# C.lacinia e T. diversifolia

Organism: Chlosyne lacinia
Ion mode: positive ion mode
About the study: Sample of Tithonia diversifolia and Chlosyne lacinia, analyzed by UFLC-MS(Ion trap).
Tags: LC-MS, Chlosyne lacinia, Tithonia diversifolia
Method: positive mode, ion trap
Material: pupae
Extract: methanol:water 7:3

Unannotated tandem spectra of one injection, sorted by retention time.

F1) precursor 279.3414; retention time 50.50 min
[
149.1085 (100)
219.1090 (66)
205.1156 (42)
201.1118 (14)
237.8103 (4)
247.0544 (4)
177.0854 (3)
261.1747 (3)
260.1318 (3)
]

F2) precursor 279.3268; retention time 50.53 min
[
219.1334 (100)
149.1248 (89)
205.1684 (31)
201.1067 (10)
261.2903 (8)
259.9607 (4)
173.2243 (4)
209.0465 (4)
223.0503 (3)
139.1790 (2)
]

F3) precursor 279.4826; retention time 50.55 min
[
219.1478 (100)
149.1200 (94)
205.1703 (62)
201.1157 (15)
255.9297 (7)
243.1966 (4)
223.1566 (3)
191.1395 (3)
261.2434 (3)
187.1482 (2)
167.1796 (2)
]

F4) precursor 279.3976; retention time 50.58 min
[
219.1353 (100)
149.1183 (84)
205.1644 (51)
201.0694 (17)
167.1146 (6)
191.1179 (5)
261.2501 (4)
223.2078 (3)
207.2106 (2)
]

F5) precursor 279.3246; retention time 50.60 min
[
149.1074 (100)
219.1332 (93)
205.1552 (35)
201.0907 (9)
243.2458 (4)
241.9920 (3)
173.1172 (2)
261.2112 (2)
]

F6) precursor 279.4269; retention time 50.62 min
[
219.1319 (100)
149.1129 (90)
205.1439 (48)
201.1174 (10)
223.1079 (6)
167.1097 (3)
191.1832 (3)
261.3041 (2)
173.1428 (2)
220.1481 (2)
242.0921 (2)
241.8419 (2)
]

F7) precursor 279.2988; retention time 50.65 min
[
219.1173 (100)
149.1215 (99)
205.1316 (56)
201.1049 (19)
233.1311 (5)
223.1182 (3)
261.1655 (2)
191.1169 (2)
243.1795 (2)
]

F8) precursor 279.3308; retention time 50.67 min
[
149.1415 (100)
219.1005 (72)
205.1226 (34)
201.1361 (6)
167.0857 (5)
243.2071 (3)
]

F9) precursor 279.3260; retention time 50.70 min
[
149.1030 (100)
219.1364 (88)
205.1340 (40)
201.0958 (7)
261.2559 (6)
233.2768 (4)
257.7140 (2)
]

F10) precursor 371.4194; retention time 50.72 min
[
129.1364 (100)
147.1883 (64)
259.2834 (50)
241.2658 (44)
355.1596 (17)
229.0544 (6)
264.1175 (5)
263.2106 (4)
312.3671 (4)
347.8360 (3)
227.2106 (2)
]

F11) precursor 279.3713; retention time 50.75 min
[
149.1223 (100)
219.1297 (97)
205.1565 (40)
201.1134 (14)
223.1215 (3)
237.1795 (3)
173.1693 (2)
]

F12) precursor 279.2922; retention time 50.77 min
[
219.1295 (100)
149.0905 (99)
205.1510 (49)
201.2450 (9)
204.8326 (9)
255.9012 (5)
250.9295 (5)
243.2732 (3)
167.1463 (3)
223.2107 (3)
234.9926 (2)
261.1169 (2)
]

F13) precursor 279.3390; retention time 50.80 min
[
149.1800 (100)
219.1473 (92)
205.1042 (57)
201.1730 (19)
223.1671 (8)
191.1440 (6)
243.1792 (5)
147.1476 (2)
]

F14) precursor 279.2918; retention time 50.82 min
[
149.1202 (100)
219.1276 (99)
205.1276 (42)
201.2504 (8)
204.7832 (8)
201.0318 (6)
215.1794 (4)
261.2616 (3)
223.0543 (2)
]

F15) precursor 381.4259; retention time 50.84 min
[
243.1768 (100)
261.1518 (59)
215.2009 (50)
197.1503 (38)
225.1861 (34)
181.1400 (25)
275.2042 (22)
201.1866 (16)
293.2234 (14)
187.2065 (14)
279.1797 (13)
169.1991 (12)
183.2326 (12)
247.1820 (11)
199.2284 (11)
217.1433 (10)
179.2296 (9)
173.1804 (9)
163.1504 (8)
205.1953 (7)
363.3306 (7)
193.1329 (7)
175.1949 (7)
135.1415 (7)
133.1754 (6)
195.1796 (5)
229.2271 (5)
145.1291 (5)
165.1489 (5)
233.1872 (5)
219.2108 (4)
156.2020 (4)
221.0092 (3)
182.1365 (3)
358.9295 (3)
267.2108 (3)
]

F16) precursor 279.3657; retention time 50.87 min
[
219.1234 (100)
149.1494 (95)
205.1241 (52)
201.2201 (7)
200.9415 (6)
225.0862 (5)
261.1641 (3)
185.1485 (3)
238.0545 (3)
150.0546 (2)
]

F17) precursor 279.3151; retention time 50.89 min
[
149.1356 (100)
219.1158 (61)
205.1890 (42)
201.1738 (12)
223.1139 (6)
243.2389 (4)
251.0391 (3)
]

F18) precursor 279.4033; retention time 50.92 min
[
219.1242 (100)
149.1113 (85)
205.1331 (29)
201.1222 (19)
204.0892 (3)
]

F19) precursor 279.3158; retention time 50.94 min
[
149.1235 (100)
219.1379 (67)
205.1549 (47)
223.1738 (9)
201.1215 (8)
167.1796 (3)
215.1023 (3)
239.8045 (2)
]

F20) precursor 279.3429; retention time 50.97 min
[
149.1264 (100)
219.1790 (71)
205.1459 (38)
261.1798 (7)
167.0963 (7)
223.1171 (5)
201.0913 (3)
]

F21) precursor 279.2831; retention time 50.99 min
[
149.1283 (100)
219.1660 (54)
205.1165 (44)
247.1795 (6)
167.0781 (6)
223.1433 (4)
237.9921 (3)
261.2316 (3)
201.1128 (2)
]

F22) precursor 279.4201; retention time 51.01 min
[
149.0900 (100)
219.1290 (94)
205.1514 (41)
201.1117 (10)
261.1172 (6)
233.0546 (4)
263.1167 (2)
]

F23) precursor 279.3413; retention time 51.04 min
[
149.1317 (100)
219.1106 (76)
205.1221 (42)
201.1425 (12)
239.1170 (6)
221.1794 (6)
215.2106 (4)
167.1783 (2)
]

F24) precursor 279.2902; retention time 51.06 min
[
149.1223 (100)
205.1448 (63)
219.1615 (49)
92.1169 (4)
148.0541 (2)
]

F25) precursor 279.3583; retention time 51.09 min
[
149.1563 (100)
219.1302 (70)
205.1493 (32)
201.0911 (7)
223.1721 (4)
243.2584 (3)
151.1792 (3)
]

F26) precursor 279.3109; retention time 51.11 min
[
149.1230 (100)
219.1125 (59)
205.0813 (31)
201.1119 (14)
179.0569 (3)
237.2420 (3)
223.1347 (3)
250.9296 (2)
]

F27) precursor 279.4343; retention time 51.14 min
[
219.1190 (100)
149.1052 (89)
205.1196 (63)
256.0544 (5)
201.1011 (4)
173.1482 (3)
223.0858 (3)
191.1435 (3)
261.2419 (3)
234.2419 (2)
]

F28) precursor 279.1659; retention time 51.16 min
[
149.1239 (100)
205.1362 (45)
219.1188 (39)
201.1319 (11)
261.3016 (5)
187.2420 (2)
]

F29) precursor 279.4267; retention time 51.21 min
[
149.1064 (100)
219.1536 (65)
205.1373 (27)
180.2107 (5)
201.1332 (4)
223.1799 (3)
167.0545 (2)
]

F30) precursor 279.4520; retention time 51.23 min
[
219.1279 (100)
149.0910 (97)
205.1173 (53)
201.1718 (6)
255.8980 (4)
238.1482 (3)
]

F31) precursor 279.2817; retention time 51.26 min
[
149.1181 (100)
205.1119 (46)
219.0852 (44)
201.1631 (7)
223.1695 (5)
167.1420 (4)
243.1794 (4)
173.1683 (3)
187.1797 (3)
255.9920 (3)
191.1711 (3)
]

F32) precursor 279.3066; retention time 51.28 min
[
149.1162 (100)
219.1578 (40)
205.0678 (28)
201.1160 (13)
250.2419 (3)
237.9296 (2)
]

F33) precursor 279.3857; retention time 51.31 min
[
149.0941 (100)
219.1617 (68)
205.1646 (41)
201.0216 (7)
201.2497 (4)
243.2221 (3)
233.1169 (3)
223.2420 (2)
167.0233 (2)
]

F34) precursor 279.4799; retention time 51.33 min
[
149.1108 (100)
219.1206 (76)
205.1381 (65)
201.1188 (17)
223.0741 (7)
191.1384 (5)
167.0931 (4)
243.0995 (3)
215.0459 (2)
169.1795 (2)
247.1796 (2)
233.2102 (2)
]

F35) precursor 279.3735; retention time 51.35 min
[
149.1172 (100)
219.1100 (49)
205.1212 (47)
201.1096 (9)
243.2308 (5)
134.0245 (3)
261.1480 (3)
255.8981 (2)
190.8354 (2)
]

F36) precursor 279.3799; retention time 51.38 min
[
149.1253 (100)
219.1244 (78)
205.1500 (46)
261.2508 (6)
127.1167 (3)
191.1095 (2)
197.9606 (2)
167.1997 (2)
]

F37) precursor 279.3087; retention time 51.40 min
[
149.1463 (100)
219.1570 (44)
205.1510 (39)
201.1075 (11)
243.0849 (6)
167.0759 (4)
197.1483 (3)
247.2106 (3)
244.3046 (3)
237.1485 (2)
]

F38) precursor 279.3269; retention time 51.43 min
[
219.1432 (100)
149.1141 (98)
205.1556 (51)
201.0487 (11)
261.2015 (8)
223.1299 (4)
251.2073 (3)
145.1478 (3)
]

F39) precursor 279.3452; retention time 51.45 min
[
149.1294 (100)
219.1156 (51)
205.1510 (44)
201.1005 (6)
233.0853 (6)
215.2203 (5)
223.1796 (4)
191.0860 (3)
197.1484 (3)
]

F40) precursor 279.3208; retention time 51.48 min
[
149.1010 (100)
219.1350 (61)
205.0693 (34)
201.1182 (12)
167.1331 (4)
255.8045 (3)
223.1188 (3)
215.2266 (3)
261.7119 (3)
]
